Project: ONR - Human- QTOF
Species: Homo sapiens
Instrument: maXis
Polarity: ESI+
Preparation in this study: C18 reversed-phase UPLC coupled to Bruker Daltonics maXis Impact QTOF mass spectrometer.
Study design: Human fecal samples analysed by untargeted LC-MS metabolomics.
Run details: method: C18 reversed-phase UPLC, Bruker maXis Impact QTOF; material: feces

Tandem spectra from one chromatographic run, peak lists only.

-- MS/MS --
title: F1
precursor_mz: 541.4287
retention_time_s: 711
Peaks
256.269:44
266.293:30
273.184:144
284.300:71
287.200:999
288.206:200
299.201:129
302.310:66
538.261:35
541.431:180

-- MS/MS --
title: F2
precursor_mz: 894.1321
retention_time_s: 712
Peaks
157.123:6
177.124:6
814.573:8
815.092:18
890.612:7
891.102:11
891.618:12
892.128:6
892.599:7
894.133:999

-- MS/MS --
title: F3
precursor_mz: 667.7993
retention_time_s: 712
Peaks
496.281:18
516.336:12
523.473:12
552.343:15
664.446:45
664.530:158
665.439:41
665.533:103
667.798:999

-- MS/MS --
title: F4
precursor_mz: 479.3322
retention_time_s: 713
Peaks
95.088:40
98.985:174
124.940:119
142.950:33
311.140:128
476.436:145
477.439:65
479.331:999

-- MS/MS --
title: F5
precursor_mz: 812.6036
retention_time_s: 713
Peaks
115.113:312
173.156:938
185.138:356
214.158:297
231.201:290
809.228:537
809.564:999
809.618:487
810.615:450
812.601:777

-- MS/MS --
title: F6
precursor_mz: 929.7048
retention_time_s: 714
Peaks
255.241:5
283.265:5
893.635:14
894.140:12
894.626:5
928.162:6
929.706:999

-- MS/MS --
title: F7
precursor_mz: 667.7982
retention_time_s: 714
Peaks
440.216:78
495.274:109
496.278:347
497.280:104
552.342:196
553.343:136
608.401:125
664.468:109
665.536:131
667.798:999

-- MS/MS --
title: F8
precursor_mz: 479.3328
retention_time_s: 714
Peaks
98.986:79
124.941:223
142.951:57
311.140:193
312.141:40
476.435:97
477.438:87
479.331:999

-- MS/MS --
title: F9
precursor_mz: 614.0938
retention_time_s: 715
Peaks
309.265:71
480.339:52
527.420:44
611.500:56
614.093:999

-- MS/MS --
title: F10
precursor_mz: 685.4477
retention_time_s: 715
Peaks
682.539:9
685.447:999

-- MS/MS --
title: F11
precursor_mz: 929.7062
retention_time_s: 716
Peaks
227.206:8
283.268:12
893.637:10
894.145:8
894.633:12
927.138:6
929.706:999

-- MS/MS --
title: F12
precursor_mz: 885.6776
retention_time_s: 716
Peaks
157.126:27
206.141:5
283.265:5
429.292:8
814.579:6
882.625:6
883.098:5
885.678:999

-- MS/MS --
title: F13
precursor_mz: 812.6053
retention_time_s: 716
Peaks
173.157:744
231.198:298
685.451:443
739.550:353
742.544:525
751.526:372
809.559:721
809.631:999
810.634:470
812.616:627

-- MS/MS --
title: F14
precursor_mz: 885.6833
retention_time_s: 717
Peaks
884.593:6
885.683:999

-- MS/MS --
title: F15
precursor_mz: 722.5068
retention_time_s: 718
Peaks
495.277:202
496.279:89
551.341:236
552.343:90
607.404:234
608.405:125
663.467:194
664.475:85
685.451:999
686.455:254

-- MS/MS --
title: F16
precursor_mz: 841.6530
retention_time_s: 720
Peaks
841.544:15
841.656:999

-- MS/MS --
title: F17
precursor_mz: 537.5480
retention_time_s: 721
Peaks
281.301:166
282.286:999
283.289:162
284.292:21
299.313:201
300.312:33
537.546:49

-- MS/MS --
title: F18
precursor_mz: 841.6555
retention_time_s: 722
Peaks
841.655:999

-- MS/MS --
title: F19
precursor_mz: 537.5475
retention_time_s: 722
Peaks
281.300:144
282.285:999
283.289:195
284.289:21
299.312:267
300.317:29
537.549:30

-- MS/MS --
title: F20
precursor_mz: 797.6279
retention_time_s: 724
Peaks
794.559:19
797.628:999

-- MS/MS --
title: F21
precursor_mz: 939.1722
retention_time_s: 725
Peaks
400.296:55
937.646:40
939.172:999

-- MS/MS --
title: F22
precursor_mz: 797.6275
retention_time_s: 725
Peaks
797.627:999

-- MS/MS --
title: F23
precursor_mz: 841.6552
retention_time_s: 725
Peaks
841.485:5
841.655:999

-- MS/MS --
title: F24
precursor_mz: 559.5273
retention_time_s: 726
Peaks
124.089:45
287.201:59
288.204:34
313.222:22
557.428:20
557.467:22
559.529:999

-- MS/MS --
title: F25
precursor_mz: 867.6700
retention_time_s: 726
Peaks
798.632:10
865.556:74
866.068:46
867.672:999

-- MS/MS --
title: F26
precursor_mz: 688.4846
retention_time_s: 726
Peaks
111.082:25
120.971:40
283.269:67
545.461:28
685.448:189
686.132:40
686.461:162
686.814:803
688.486:999

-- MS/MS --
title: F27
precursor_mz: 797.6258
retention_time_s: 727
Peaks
797.626:999

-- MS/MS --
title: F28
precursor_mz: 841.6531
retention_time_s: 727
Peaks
841.652:999

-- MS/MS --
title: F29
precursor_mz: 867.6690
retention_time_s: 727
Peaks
797.615:11
863.614:8
865.104:13
865.562:65
866.059:64
867.670:999

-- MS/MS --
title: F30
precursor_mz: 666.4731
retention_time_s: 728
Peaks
283.268:25
495.277:34
523.484:29
524.485:20
551.335:20
663.444:164
663.528:53
664.443:57
664.532:32
666.472:999

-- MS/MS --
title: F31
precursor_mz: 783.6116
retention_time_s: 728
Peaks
184.077:21
615.497:18
780.049:18
780.205:24
780.543:85
780.611:26
781.040:92
781.551:52
782.052:34
783.611:999

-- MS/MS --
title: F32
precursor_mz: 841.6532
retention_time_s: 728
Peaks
838.575:6
839.608:8
841.653:999

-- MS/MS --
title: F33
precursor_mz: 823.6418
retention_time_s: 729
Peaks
823.642:999

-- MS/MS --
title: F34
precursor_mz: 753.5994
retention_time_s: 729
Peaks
750.527:9
751.505:8
753.599:999

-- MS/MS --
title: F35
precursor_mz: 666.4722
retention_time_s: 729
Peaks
283.270:37
311.307:21
439.207:19
495.276:38
523.483:29
663.441:192
663.538:31
664.447:87
664.530:31
666.472:999

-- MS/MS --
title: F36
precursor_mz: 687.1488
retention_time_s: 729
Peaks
164.010:15
419.275:11
523.478:12
678.151:10
683.567:16
684.598:10
684.988:10
685.450:116
685.523:21
687.146:999

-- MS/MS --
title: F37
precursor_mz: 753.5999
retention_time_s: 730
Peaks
753.599:999

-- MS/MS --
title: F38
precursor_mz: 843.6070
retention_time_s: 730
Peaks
173.158:8
840.570:5
841.654:183
843.607:999

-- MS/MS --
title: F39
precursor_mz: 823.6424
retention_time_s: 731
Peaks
823.642:999

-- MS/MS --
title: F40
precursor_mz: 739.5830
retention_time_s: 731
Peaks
117.057:9
735.856:16
736.190:27
736.515:195
736.591:11
737.015:103
737.522:82
738.022:22
739.585:999

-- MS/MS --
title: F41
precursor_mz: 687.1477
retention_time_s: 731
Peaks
117.092:13
164.014:14
523.488:15
545.465:12
616.522:11
683.995:12
684.457:20
684.932:14
685.457:69
687.148:999

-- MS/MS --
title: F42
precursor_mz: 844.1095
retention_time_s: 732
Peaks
173.156:8
841.654:45
844.109:999

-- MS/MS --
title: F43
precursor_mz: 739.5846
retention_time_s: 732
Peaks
690.546:11
735.848:28
736.169:23
736.431:13
736.516:182
737.015:137
737.520:74
737.604:25
738.017:49
739.583:999

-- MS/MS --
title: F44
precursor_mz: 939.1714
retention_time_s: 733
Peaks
131.110:11
644.451:15
935.642:14
935.977:16
936.121:12
936.960:14
937.645:31
939.172:999

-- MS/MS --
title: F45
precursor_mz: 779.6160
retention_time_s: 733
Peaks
778.548:7
779.207:9
779.616:999

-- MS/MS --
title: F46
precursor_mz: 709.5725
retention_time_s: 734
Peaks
641.523:13
706.162:59
706.496:85
706.827:62
707.017:7
707.163:39
707.471:38
707.598:5
707.991:5
709.573:999

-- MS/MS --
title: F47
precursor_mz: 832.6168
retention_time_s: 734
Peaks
115.114:389
117.092:296
173.157:999
231.201:267
429.297:144
828.910:194
829.240:188
829.605:173
830.587:261
831.083:143

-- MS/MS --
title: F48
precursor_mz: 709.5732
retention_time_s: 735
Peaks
706.162:28
706.497:46
706.830:22
707.167:12
707.496:11
709.573:999

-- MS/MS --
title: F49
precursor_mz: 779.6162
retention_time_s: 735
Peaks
777.032:5
779.616:999

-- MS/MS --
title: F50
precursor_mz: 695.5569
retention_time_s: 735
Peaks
308.301:9
311.301:12
479.332:11
678.611:12
692.487:358
692.988:234
693.398:10
693.488:153
693.993:56
695.556:999

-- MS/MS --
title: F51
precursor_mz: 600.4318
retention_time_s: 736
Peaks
235.134:16
479.322:17
541.420:19
600.430:999

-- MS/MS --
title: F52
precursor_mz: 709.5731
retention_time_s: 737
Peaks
706.162:20
706.495:38
706.831:21
707.164:12
707.487:6
709.573:999

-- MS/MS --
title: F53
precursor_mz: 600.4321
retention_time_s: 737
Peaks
181.084:21
479.342:16
541.433:26
597.405:15
598.446:17
600.433:999

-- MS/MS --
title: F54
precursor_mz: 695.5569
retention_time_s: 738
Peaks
117.093:13
479.332:14
692.488:330
692.822:10
692.994:222
693.494:199
693.577:22
693.990:30
695.557:999

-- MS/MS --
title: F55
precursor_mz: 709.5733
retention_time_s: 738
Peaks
706.162:33
706.497:61
706.831:44
707.165:21
707.499:10
709.573:999

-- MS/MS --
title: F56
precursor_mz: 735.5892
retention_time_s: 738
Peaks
732.555:7
733.003:12
733.236:7
733.505:8
733.564:9
733.998:5
735.589:999

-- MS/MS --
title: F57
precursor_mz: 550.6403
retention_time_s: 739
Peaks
287.199:19
298.354:25
301.221:30
311.155:14
479.334:110
480.334:45
481.349:17
547.349:24
548.362:19
550.639:999

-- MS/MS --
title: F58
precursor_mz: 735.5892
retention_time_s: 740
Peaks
706.499:8
732.503:6
733.512:5
735.589:999

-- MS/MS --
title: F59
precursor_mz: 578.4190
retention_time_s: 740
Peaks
283.267:39
575.388:738
576.393:365
576.496:45
578.419:999

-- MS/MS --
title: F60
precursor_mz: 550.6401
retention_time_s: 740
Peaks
124.943:16
298.352:27
301.219:18
311.146:11
479.332:107
480.339:81
547.364:25
548.361:17
550.640:999

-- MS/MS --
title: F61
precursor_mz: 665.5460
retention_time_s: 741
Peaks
523.485:22
524.490:8
600.444:6
601.441:5
662.467:13
662.975:6
663.447:96
663.956:10
665.546:999

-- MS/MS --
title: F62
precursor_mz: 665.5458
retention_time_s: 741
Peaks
523.486:11
662.473:6
663.446:37
665.545:999

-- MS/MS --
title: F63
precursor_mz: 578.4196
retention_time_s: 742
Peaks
142.942:39
575.387:793
576.390:307
578.418:999

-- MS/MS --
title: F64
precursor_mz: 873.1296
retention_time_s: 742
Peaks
578.416:11
843.607:77
844.110:70
844.605:29
869.598:27
869.659:20
870.670:29
871.079:15
871.622:78
873.131:999

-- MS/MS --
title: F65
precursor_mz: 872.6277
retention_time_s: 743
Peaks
843.613:36
844.114:13
844.614:8
845.618:7
868.576:9
869.591:9
869.678:25
870.098:10
871.102:7
872.628:999

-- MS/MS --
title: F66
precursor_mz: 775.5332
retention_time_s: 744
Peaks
283.273:59
639.545:95
771.853:212
772.197:159
772.539:185
772.854:61
773.050:211
773.538:291
773.861:71
775.535:999

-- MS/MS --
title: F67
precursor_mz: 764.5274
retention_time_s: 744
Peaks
706.824:21
761.512:27
761.606:999
762.530:30
762.610:472
764.528:380

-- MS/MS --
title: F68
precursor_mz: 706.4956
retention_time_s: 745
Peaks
90.979:6
117.094:8
639.545:65
640.543:31
641.554:7
703.002:8
703.510:78
704.021:5
704.519:33
706.496:999

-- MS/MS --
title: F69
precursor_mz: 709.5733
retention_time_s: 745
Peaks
639.546:48
640.546:25
706.161:592
706.496:999
706.829:541
707.165:309
707.496:125
707.836:30
709.572:293

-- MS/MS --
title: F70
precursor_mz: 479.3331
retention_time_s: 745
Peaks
98.987:43
124.940:184
142.954:24
311.140:245
312.144:27
476.434:178
477.285:22
477.436:112
479.334:999

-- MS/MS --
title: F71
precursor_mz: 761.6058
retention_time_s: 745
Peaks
706.167:29
706.498:24
706.825:20
758.539:26
758.633:68
759.190:20
759.537:25
759.627:26
759.842:23
761.605:999

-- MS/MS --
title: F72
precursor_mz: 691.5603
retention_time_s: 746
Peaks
233.175:13
620.437:26
621.448:17
688.138:11
688.480:37
688.985:12
689.484:20
689.585:15
691.562:999

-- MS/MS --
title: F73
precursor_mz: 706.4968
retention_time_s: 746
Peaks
90.978:8
639.548:51
640.547:44
641.565:10
702.978:6
703.509:79
704.008:8
704.520:37
706.496:999

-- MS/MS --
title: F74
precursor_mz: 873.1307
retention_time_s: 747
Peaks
173.158:5
844.109:6
869.597:5
871.618:18
873.130:999

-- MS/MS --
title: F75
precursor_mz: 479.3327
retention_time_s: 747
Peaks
98.989:41
124.940:172
311.143:168
312.150:28
476.433:205
477.244:30
477.442:146
479.333:999

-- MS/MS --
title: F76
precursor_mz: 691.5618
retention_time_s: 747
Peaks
117.093:29
620.428:20
621.452:29
622.452:19
688.480:53
688.983:19
689.217:25
689.468:28
689.574:28
691.562:999

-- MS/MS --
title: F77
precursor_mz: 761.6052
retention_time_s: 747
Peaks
117.057:33
706.483:38
745.180:25
758.542:24
758.638:79
759.189:35
759.522:83
759.641:48
759.821:28
761.605:999

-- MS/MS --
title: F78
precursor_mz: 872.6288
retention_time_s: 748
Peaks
173.157:5
872.629:999

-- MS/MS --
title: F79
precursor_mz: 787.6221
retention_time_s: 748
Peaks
184.077:65
754.005:11
770.542:11
784.215:48
784.547:93
784.886:29
785.071:10
785.233:17
785.560:31
787.622:999

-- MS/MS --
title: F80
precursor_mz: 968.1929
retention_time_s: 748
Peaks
131.108:21
966.672:18
968.194:999

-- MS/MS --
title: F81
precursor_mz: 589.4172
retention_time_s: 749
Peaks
255.124:24
587.371:27
587.428:296
587.512:80
587.561:52
589.416:999

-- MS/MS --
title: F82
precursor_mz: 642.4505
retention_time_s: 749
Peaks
229.165:26
277.148:25
284.272:30
628.769:30
639.402:27
639.450:28
639.555:56
640.430:50
640.551:84
642.450:999

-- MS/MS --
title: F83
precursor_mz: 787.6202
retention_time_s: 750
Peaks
184.077:119
783.871:21
784.209:112
784.541:80
784.882:58
785.219:37
785.545:30
785.594:31
786.053:17
787.622:999

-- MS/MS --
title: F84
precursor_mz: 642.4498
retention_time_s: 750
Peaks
311.302:24
416.275:21
429.288:21
479.336:22
639.417:44
639.548:93
640.465:22
640.554:44
642.449:999

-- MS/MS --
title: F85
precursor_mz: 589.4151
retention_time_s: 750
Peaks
587.425:274
587.514:51
589.416:999

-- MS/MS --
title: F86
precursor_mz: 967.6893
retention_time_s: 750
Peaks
131.108:21
164.111:15
967.689:999

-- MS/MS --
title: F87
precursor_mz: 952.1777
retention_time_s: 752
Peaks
872.628:38
952.179:999

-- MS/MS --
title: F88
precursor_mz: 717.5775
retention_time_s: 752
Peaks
687.986:35
717.578:999

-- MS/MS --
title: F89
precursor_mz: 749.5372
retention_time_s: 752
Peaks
329.250:50
419.269:60
703.539:999
704.542:651
705.543:182
706.502:42
746.521:79
747.540:320
747.742:31

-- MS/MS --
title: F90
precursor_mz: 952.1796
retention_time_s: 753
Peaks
131.106:21
872.618:45
873.133:56
873.626:27
950.663:17
952.179:999

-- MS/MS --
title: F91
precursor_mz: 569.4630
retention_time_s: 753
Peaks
284.301:199
287.202:999
288.203:222
301.217:500
302.221:120
313.217:66
315.231:91
327.233:103
550.570:90
569.462:292

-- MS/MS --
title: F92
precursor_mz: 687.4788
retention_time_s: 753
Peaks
164.012:66
311.302:37
545.461:48
685.460:97
687.480:999

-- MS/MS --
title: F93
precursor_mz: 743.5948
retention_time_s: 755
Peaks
703.541:64
704.545:30
711.155:44
740.191:56
740.513:153
740.857:64
741.181:65
741.535:36
742.021:32
743.597:999

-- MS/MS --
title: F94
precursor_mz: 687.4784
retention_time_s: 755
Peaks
164.010:49
545.463:43
643.447:59
684.555:48
684.989:61
685.464:149
687.477:999

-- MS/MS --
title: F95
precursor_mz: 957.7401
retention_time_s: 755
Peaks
131.106:18
872.639:48
873.135:54
873.638:35
874.130:15
953.685:31
954.195:16
954.622:19
957.741:999

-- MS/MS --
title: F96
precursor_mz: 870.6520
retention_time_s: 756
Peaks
173.157:952
185.136:999
231.202:882
243.179:608
429.297:707
803.469:461
865.245:637
866.160:584
867.116:602
870.659:497

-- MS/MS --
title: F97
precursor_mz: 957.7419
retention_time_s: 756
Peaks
73.067:21
131.110:20
872.628:48
873.127:42
873.640:39
953.189:21
953.677:49
954.165:31
954.725:19
957.741:999

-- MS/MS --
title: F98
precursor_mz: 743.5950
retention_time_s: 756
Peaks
419.265:41
703.535:58
710.824:57
739.838:30
740.183:82
740.514:194
740.856:99
741.188:79
741.565:54
743.594:999

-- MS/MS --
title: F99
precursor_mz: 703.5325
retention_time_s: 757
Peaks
419.265:122
420.269:64
700.490:188
700.817:496
700.990:120
701.154:631
701.491:803
701.818:259
703.523:999

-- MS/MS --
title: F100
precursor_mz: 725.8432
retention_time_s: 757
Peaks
706.170:36
706.811:25
707.180:29
722.241:42
722.500:61
723.007:51
723.487:54
723.587:134
725.844:999

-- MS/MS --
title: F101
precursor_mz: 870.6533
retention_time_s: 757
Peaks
115.115:404
173.155:999
867.716:295
868.663:231

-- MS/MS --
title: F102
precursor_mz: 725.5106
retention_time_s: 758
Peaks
706.167:26
706.502:50
706.834:35
707.161:21
721.844:35
722.494:80
723.001:24
723.500:58
723.583:129
725.510:999

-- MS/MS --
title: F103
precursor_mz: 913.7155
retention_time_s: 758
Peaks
872.633:57
873.133:44
873.630:19
874.113:11
874.624:10
910.149:14
911.296:15
911.644:13
911.967:16
913.714:999

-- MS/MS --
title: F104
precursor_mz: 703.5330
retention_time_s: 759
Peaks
419.261:199
700.484:144
700.575:103
700.819:578
700.982:98
701.151:832
701.397:66
701.488:603
701.826:300
703.526:999

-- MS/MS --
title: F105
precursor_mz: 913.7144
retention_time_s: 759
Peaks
284.276:6
872.628:28
873.118:10
873.631:17
874.125:8
910.663:6
911.291:8
911.641:14
911.951:10
913.714:999

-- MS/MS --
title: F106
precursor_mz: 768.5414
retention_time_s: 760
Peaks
283.270:33
681.562:87
703.541:159
704.549:95
744.180:34
764.863:79
765.200:44
765.516:55
766.530:35
768.542:999

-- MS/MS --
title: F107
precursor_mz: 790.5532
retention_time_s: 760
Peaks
184.079:168
311.307:57
703.548:81
768.882:63
787.531:114
787.620:189
788.203:54
788.623:76
788.893:105
790.562:999

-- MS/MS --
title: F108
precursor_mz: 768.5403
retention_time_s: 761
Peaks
283.272:29
681.556:62
703.540:172
704.543:53
764.861:34
765.200:31
765.547:57
768.538:999

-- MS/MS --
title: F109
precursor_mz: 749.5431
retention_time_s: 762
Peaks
419.264:158
703.536:529
704.543:286
705.544:73
725.504:71
726.175:54
746.530:999
747.031:745
747.535:525
748.036:121

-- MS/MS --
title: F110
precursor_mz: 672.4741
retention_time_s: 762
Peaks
669.436:37
669.570:27
670.479:28
672.475:999

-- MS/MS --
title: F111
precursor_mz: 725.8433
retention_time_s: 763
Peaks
233.176:8
279.269:9
685.450:18
713.410:8
722.758:9
722.969:9
723.464:9
723.499:11
723.586:60
725.843:999

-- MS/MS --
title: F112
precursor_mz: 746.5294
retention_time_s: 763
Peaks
311.300:42
703.539:340
704.541:103
725.509:77
725.844:117
726.178:68
743.592:136
744.509:53
744.601:69
746.528:999

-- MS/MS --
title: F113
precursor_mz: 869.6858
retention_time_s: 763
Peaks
115.114:8
173.155:14
243.177:6
284.274:6
866.108:6
866.930:11
867.264:15
867.592:9
867.929:9
869.685:999

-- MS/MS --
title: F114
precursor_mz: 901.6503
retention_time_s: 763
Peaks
872.623:84
873.132:67
873.639:34
901.650:999

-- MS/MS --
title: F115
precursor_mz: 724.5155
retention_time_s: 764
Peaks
181.086:20
283.266:27
627.550:19
653.556:37
685.450:29
720.511:23
721.150:21
721.505:56
722.507:29
724.515:999

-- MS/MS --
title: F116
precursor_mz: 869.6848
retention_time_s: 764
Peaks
283.270:5
867.602:10
869.684:999

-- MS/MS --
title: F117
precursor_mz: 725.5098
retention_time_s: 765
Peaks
283.269:9
311.297:8
654.558:7
685.461:9
722.523:11
723.037:8
723.585:35
723.806:10
723.963:7
725.509:999

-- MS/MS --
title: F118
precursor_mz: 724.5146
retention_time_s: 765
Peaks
117.092:17
283.269:34
311.299:36
653.561:47
654.570:19
721.458:15
721.514:39
721.611:34
722.003:19
724.514:999
